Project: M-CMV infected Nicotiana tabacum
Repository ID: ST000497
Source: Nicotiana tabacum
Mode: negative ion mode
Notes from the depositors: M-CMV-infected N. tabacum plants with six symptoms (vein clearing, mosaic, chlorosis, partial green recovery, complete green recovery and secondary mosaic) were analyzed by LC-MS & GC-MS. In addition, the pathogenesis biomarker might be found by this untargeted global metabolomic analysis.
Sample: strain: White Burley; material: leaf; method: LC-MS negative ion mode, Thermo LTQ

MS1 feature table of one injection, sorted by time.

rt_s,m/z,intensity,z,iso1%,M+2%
186,445.2,2.7e3,1,31,-
186,404.2,2.1e3,-,-,-
186,437.4,1.4e3,-,-,-
186,341.3,1.3e3,-,-,-
186,724.4,8.1e2,-,-,-
187,178.3,1.3e3,-,-,-
187,229.0,1.2e3,-,-,-
187,222.2,8.6e2,-,-,-
187,478.3,6.9e2,-,-,-
187,479.3,2.9e3,1,45,-
187,481.3,1.4e3,-,-,-
187,303.2,1.2e3,-,-,-
187,435.4,1.1e3,-,-,-
187,837.5,7.3e2,-,-,-
188,430.2,1.1e3,-,-,-
188,433.3,9.6e2,-,-,-
188,453.0,5.3e2,-,-,-
188,869.4,5.1e3,1,43,16
188,225.1,4.7e3,1,20,-
188,214.2,2.9e3,-,-,-
188,261.1,1.2e3,-,-,-
188,432.0,9.7e2,-,-,-
188,204.2,9.5e2,-,-,-
188,409.1,6.7e2,-,-,-
188,853.4,6.2e2,1,42,-
188,595.1,5.8e2,-,-,-
188,392.3,5.6e2,-,-,-
188,414.3,5.3e2,-,-,-
189,207.0,5.3e3,1,20,-
189,254.2,3.2e3,-,-,-
189,258.4,6.8e2,-,-,-
189,464.3,6.0e2,-,-,-
189,300.3,1.6e3,-,-,-
189,425.2,8.1e2,-,-,-
189,391.2,8.0e2,-,-,-
189,760.8,6.7e2,-,-,-
189,632.2,5.5e2,-,-,-
189,592.6,5.1e2,-,-,-
190,335.2,2.2e3,1,35,-
190,393.3,1.2e3,-,-,-
190,361.3,1.0e3,-,-,-
190,314.2,9.9e2,-,-,-
190,545.3,7.8e2,-,-,-
190,542.2,7.8e2,-,-,-
190,304.3,6.8e2,-,-,-
190,630.2,6.5e2,1,42,-
190,498.6,5.8e2,-,-,-
190,549.4,5.5e2,-,-,-
190,511.1,3.5e3,1,35,-
190,327.2,3.4e3,-,-,-
190,764.2,2.2e3,-,-,-
190,766.0,2.1e3,-,-,-
190,280.1,1.8e3,-,-,-
190,521.2,1.8e3,1,37,-
190,777.1,1.5e3,-,-,-
190,305.1,1.4e3,-,-,-
190,527.1,1.3e3,-,-,-
190,291.1,1.2e3,-,-,-
190,462.4,8.7e2,-,-,-
190,525.1,8.4e2,-,-,-
190,276.1,8.3e2,-,-,-
190,529.1,7.1e2,1,47,-
190,342.1,6.9e2,-,-,-
190,541.0,6.0e2,-,-,-
190,994.9,5.9e2,-,-,-
191,287.9,5.3e3,1,28,-
191,716.3,5.2e3,1,46,-
191,326.0,4.8e3,-,-,-
191,754.1,4.5e3,1,48,-
191,752.1,4.2e3,1,20,-
191,507.0,3.8e3,1,23,-
191,756.1,2.4e3,-,-,-
191,429.1,2.1e3,-,-,-
191,278.0,2.0e3,-,-,-
191,768.0,1.8e3,-,-,-
191,750.1,1.8e3,1,77,-
191,770.1,1.5e3,1,46,-
191,775.9,1.5e3,-,-,-
191,673.3,1.4e3,1,44,-
191,626.1,1.2e3,-,-,-
191,428.2,1.0e3,-,-,-
191,627.1,9.6e2,-,-,-
191,547.4,5.7e2,-,-,-
191,777.9,3.8e3,1,63,-
191,289.9,3.6e3,-,-,-
191,316.1,1.2e3,-,-,-
191,656.2,1.1e3,-,-,-
191,709.4,9.5e2,1,55,-
191,624.1,8.8e2,-,-,-
191,277.2,8.4e2,-,-,-
191,625.1,8.3e2,-,-,-
191,515.2,8.3e2,-,-,-
191,470.3,7.5e2,-,-,-
191,550.3,7.3e2,-,-,-
191,572.4,5.9e2,-,-,-
191,782.4,5.9e2,-,-,-
191,526.2,5.6e2,-,-,-
191,586.2,5.2e2,-,-,-
192,228.2,4.9e3,-,-,-
192,839.4,3.8e3,1,65,23
192,307.2,2.5e3,1,20,-
192,725.5,2.2e3,1,44,-
192,442.4,2.2e3,1,37,-
192,317.3,1.4e3,-,-,-
192,411.3,1.3e3,1,43,-
192,543.3,1.2e3,1,57,-
192,723.3,9.5e2,1,57,-
192,545.5,7.9e2,-,-,-
192,344.2,7.1e2,-,-,-
192,339.2,6.8e2,-,-,-
192,312.2,5.6e2,-,-,-
192,324.3,5.5e2,-,-,-
192,310.2,5.4e2,-,-,-
192,655.3,5.2e2,-,-,-
192,357.2,2.0e3,1,30,-
192,144.2,1.5e3,-,-,-
192,670.2,6.5e2,-,-,-
193,313.1,1.0e3,-,-,-
193,437.2,5.3e2,-,-,-
193,275.2,3.3e3,-,-,-
193,405.2,1.0e3,-,-,-
193,684.4,8.9e2,-,-,-
193,321.2,6.3e2,-,-,-
193,573.2,5.5e2,-,-,-
194,254.5,1.6e3,-,-,-
194,467.2,1.4e3,1,33,-
194,444.3,5.7e2,-,-,-
194,558.3,5.1e2,-,-,-
194,693.3,1.7e3,1,44,15
194,537.3,8.4e2,-,-,-
194,618.3,6.4e2,-,-,-
195,315.2,2.4e3,-,-,-
195,598.1,1.9e3,1,34,-
195,182.1,1.7e3,-,-,-
195,571.2,1.1e3,-,-,-
195,238.1,7.8e2,-,-,-
195,720.4,7.4e2,-,-,-
195,272.1,5.6e2,-,-,-
195,192.2,5.5e2,-,-,-
195,346.2,5.3e2,-,-,-
195,413.2,2.0e3,-,-,-
195,523.3,7.9e2,-,-,-
195,206.3,7.4e2,-,-,-
195,585.3,7.2e2,-,-,-
195,160.2,6.6e2,-,-,-
195,575.3,6.0e2,-,-,-
195,473.3,5.5e2,-,-,-
196,731.1,5.3e3,1,30,11
196,86.4,1.2e3,-,-,-
196,451.3,1.2e3,1,41,-
196,557.3,9.6e2,-,-,-
196,459.3,6.7e2,-,-,-
196,670.4,5.6e2,-,-,-
196,373.2,1.0e3,-,-,-
196,579.3,8.5e2,-,-,-
196,390.5,5.4e2,-,-,-
197,347.3,1.2e3,-,-,-
197,730.5,7.1e2,-,-,-
197,273.1,6.8e2,-,-,-
197,427.1,6.2e2,-,-,-
197,907.3,9.3e2,1,65,-
197,472.2,5.6e2,-,-,-
197,434.4,5.0e2,-,-,-
198,367.3,3.4e3,1,31,-
198,363.3,1.9e3,1,32,-
198,285.1,1.2e3,-,-,-
198,577.5,8.8e2,-,-,-
198,398.1,7.6e2,-,-,-
198,254.3,2.7e3,-,-,-
198,291.3,2.3e3,-,-,-
198,425.3,8.6e2,-,-,-
198,475.4,7.9e2,-,-,-
198,282.5,5.8e2,-,-,-
199,415.2,2.3e3,1,31,-
199,271.2,9.9e2,-,-,-
199,479.4,9.0e2,-,-,-
199,292.3,8.4e2,-,-,-
199,217.1,7.6e2,-,-,-
199,458.4,7.0e2,-,-,-
199,476.4,5.5e2,-,-,-
199,837.3,2.6e3,1,51,-
199,429.2,1.7e3,-,-,-
199,457.3,8.2e2,-,-,-
199,437.3,5.2e2,-,-,-
200,803.1,3.9e3,1,49,-
200,401.2,1.4e3,-,-,-
200,421.2,1.1e3,-,-,-
200,681.0,7.0e2,-,-,-
200,422.4,6.9e2,-,-,-
200,323.3,6.2e2,-,-,-
200,682.1,5.7e2,-,-,-
200,723.3,5.4e2,-,-,-
200,493.4,5.3e2,-,-,-
200,345.4,5.1e2,-,-,-
201,717.3,7.6e2,1,73,-
201,348.5,7.2e2,-,-,-
201,821.2,5.0e3,1,44,-
201,618.4,1.2e3,1,55,-
201,353.3,1.1e3,-,-,-
201,354.3,5.9e2,-,-,-
202,441.4,1.2e3,-,-,-
202,495.1,6.4e2,-,-,-
202,474.4,6.3e2,-,-,-
202,698.3,5.2e2,-,-,-
202,208.2,4.5e3,-,-,-
202,520.9,2.7e3,-,-,-
202,602.3,1.8e3,-,-,-
202,264.2,1.1e3,-,-,-
202,439.3,8.6e2,-,-,-
202,322.3,7.1e2,-,-,-
202,604.4,5.5e2,1,58,-
202,561.3,5.1e2,-,-,-
203,197.0,3.0e3,-,-,-
203,249.2,2.6e3,-,-,-
203,559.4,1.6e3,1,30,-
203,265.2,1.2e3,-,-,-
203,430.4,8.7e2,-,-,-
203,359.2,6.6e2,-,-,-
203,356.2,6.3e2,-,-,-
203,431.1,3.9e3,1,20,-
203,447.3,1.3e3,-,-,-
203,448.4,7.4e2,-,-,-
204,223.0,1.4e3,-,-,-
204,456.3,5.6e2,-,-,-
204,424.4,5.3e2,-,-,-
204,224.2,5.2e2,-,-,-
204,593.5,5.2e2,-,-,-
204,240.0,3.5e3,-,-,-
204,469.2,7.9e2,-,-,-
204,306.3,5.5e2,-,-,-
204,686.5,5.4e2,-,-,-
205,300.2,4.8e3,-,-,-
205,90.3,3.8e3,-,-,-
205,372.5,8.3e2,-,-,-
205,346.3,6.0e2,-,-,-
205,302.2,5.5e2,-,-,-
205,226.1,1.1e3,-,-,-
205,334.6,7.6e2,-,-,-
205,820.3,5.3e2,-,-,-
206,282.4,9.7e2,-,-,-
206,350.3,6.8e2,-,-,-
206,979.1,5.6e2,1,80,-
206,921.1,1.2e3,1,35,-
206,342.4,8.2e2,-,-,-
206,531.3,7.9e2,1,48,-
207,243.1,3.3e3,-,-,-
207,245.0,3.0e3,1,27,-
207,263.2,8.6e2,-,-,-
207,569.3,8.3e2,-,-,-
207,422.5,7.3e2,-,-,-
207,336.9,5.4e2,-,-,-
207,343.3,3.7e3,-,-,-
207,837.3,3.7e3,1,57,20
207,311.2,1.3e3,-,-,-
207,598.3,7.7e2,1,51,-
207,393.3,7.3e2,-,-,-
207,266.5,6.3e2,-,-,-
207,410.3,6.3e2,-,-,-
207,523.3,5.6e2,-,-,-
207,709.5,5.5e2,-,-,-
207,583.3,5.2e2,-,-,-
207,559.4,5.1e2,-,-,-
208,411.1,4.8e3,1,32,-
208,454.8,3.9e3,-,-,-
208,291.2,2.0e3,-,-,-
208,597.7,1.1e3,-,-,-
208,404.2,8.2e2,-,-,-
208,453.5,8.1e2,-,-,-
208,477.2,7.9e2,-,-,-
208,312.3,5.9e2,-,-,-
208,853.0,5.2e2,-,-,-
208,514.4,1.9e3,-,-,-
208,317.3,1.8e3,-,-,-
208,513.3,1.5e3,-,-,-
208,402.2,9.6e2,-,-,-
208,487.5,7.9e2,-,-,-
208,499.3,5.2e2,-,-,-
208,440.4,5.2e2,-,-,-
209,252.0,2.2e3,-,-,-
209,254.4,1.9e3,-,-,-
209,388.4,6.2e2,-,-,-
209,316.3,5.7e2,-,-,-
209,363.4,5.5e2,-,-,-
209,448.3,5.1e2,-,-,-
209,142.2,3.3e3,-,-,-
209,315.2,1.6e3,-,-,-
209,289.3,9.3e2,-,-,-
210,355.0,3.4e3,1,19,-
210,444.5,2.3e3,-,-,-
210,516.5,1.2e3,-,-,-
210,236.2,9.8e2,-,-,-
210,515.5,8.4e2,-,-,-
210,446.3,5.7e2,-,-,-
210,541.4,5.5e2,-,-,-
210,601.1,1.7e3,1,54,-
210,560.5,9.6e2,-,-,-
210,287.2,9.0e2,-,-,-
210,525.4,7.7e2,-,-,-
210,390.4,6.9e2,-,-,-
210,863.3,6.1e2,-,-,-
210,715.6,5.5e2,-,-,-
211,100.1,2.0e3,-,-,-
211,684.4,8.4e2,-,-,-
211,603.2,7.4e2,-,-,-
211,372.4,7.0e2,-,-,-
211,176.2,6.4e2,-,-,-
211,666.4,5.7e2,-,-,-
211,338.4,5.7e2,-,-,-
211,578.3,5.4e2,-,-,-
211,517.3,4.1e3,1,24,-
211,365.2,3.9e3,1,26,-
211,625.3,2.8e3,1,43,-
211,549.2,1.3e3,1,53,-
211,456.4,9.7e2,-,-,-
211,505.3,8.1e2,-,-,-
211,624.5,7.8e2,-,-,-
211,506.3,6.9e2,-,-,-
212,647.2,1.1e3,1,35,-
212,343.2,2.6e3,1,33,-
212,178.4,2.5e3,-,-,-
212,383.3,1.8e3,1,28,-
212,154.1,1.5e3,-,-,-
212,328.4,1.4e3,-,-,-
212,442.4,1.3e3,-,-,-
212,321.2,1.2e3,-,-,-
212,509.4,9.8e2,-,-,-
212,261.1,9.1e2,-,-,-
212,96.2,8.2e2,-,-,-
212,330.2,6.7e2,-,-,-
212,192.1,6.3e2,-,-,-
212,278.6,5.9e2,-,-,-
212,557.3,5.9e2,-,-,-
212,394.3,5.3e2,-,-,-
213,355.2,2.4e3,-,-,-
213,141.1,1.3e3,-,-,-
213,397.2,5.6e2,-,-,-
213,604.4,5.7e2,-,-,-
214,314.3,1.2e3,-,-,-
214,483.2,1.1e3,-,-,-
214,292.2,7.1e2,-,-,-
214,241.1,2.1e3,-,-,-
214,340.6,8.0e2,-,-,-
214,275.0,5.9e2,-,-,-
215,169.1,3.9e3,-,-,-
215,573.3,3.0e3,1,35,-
215,435.3,2.1e3,1,40,-
215,286.2,1.6e3,-,-,-
215,507.4,1.6e3,-,-,-
215,731.0,6.8e2,-,-,-
215,518.6,6.3e2,-,-,-
215,362.3,5.6e2,-,-,-
215,447.2,5.1e2,-,-,-
215,189.0,2.8e3,-,-,-
215,215.1,2.8e3,1,24,-
215,623.3,1.5e3,-,-,-
215,490.5,1.1e3,-,-,-
215,463.3,1.1e3,-,-,-
215,522.4,1.0e3,-,-,-
215,415.2,9.3e2,-,-,-
215,585.2,8.1e2,-,-,-
215,615.3,6.7e2,-,-,-
215,160.0,5.5e2,-,-,-
215,406.3,5.2e2,-,-,-
216,851.4,1.1e3,1,55,-
216,564.5,8.4e2,-,-,-
216,472.3,5.7e2,-,-,-
216,464.3,5.7e2,-,-,-
216,663.2,5.2e2,-,-,-
216,422.2,2.9e3,1,40,-
216,608.5,1.7e3,1,40,17
216,239.1,1.7e3,-,-,-
216,237.0,1.5e3,-,-,-
216,424.2,1.5e3,-,-,-
216,551.2,6.3e2,-,-,-
216,535.3,6.3e2,-,-,-
216,523.5,6.0e2,-,-,-
216,572.8,5.8e2,-,-,-
216,617.4,5.4e2,-,-,-
216,857.4,5.2e2,-,-,-
217,835.3,4.1e3,1,57,-
217,983.3,1.7e3,1,53,-
217,224.2,1.0e3,-,-,-
217,421.5,8.8e2,-,-,-
217,238.2,5.3e2,-,-,-
217,438.2,5.3e2,-,-,-
217,559.2,9.5e2,-,-,-
217,466.3,8.8e2,-,-,-
217,789.2,8.3e2,-,-,-
217,470.3,6.3e2,-,-,-
218,389.2,7.1e2,-,-,-
218,597.5,6.0e2,-,-,-
218,320.3,5.9e2,-,-,-
218,296.4,5.1e2,-,-,-
218,413.2,3.4e3,1,35,-
218,494.1,1.4e3,1,30,-
218,453.3,1.2e3,1,41,-
218,600.7,1.1e3,-,-,-
218,565.2,8.8e2,-,-,-
218,204.1,6.5e2,-,-,-
218,473.4,5.5e2,-,-,-
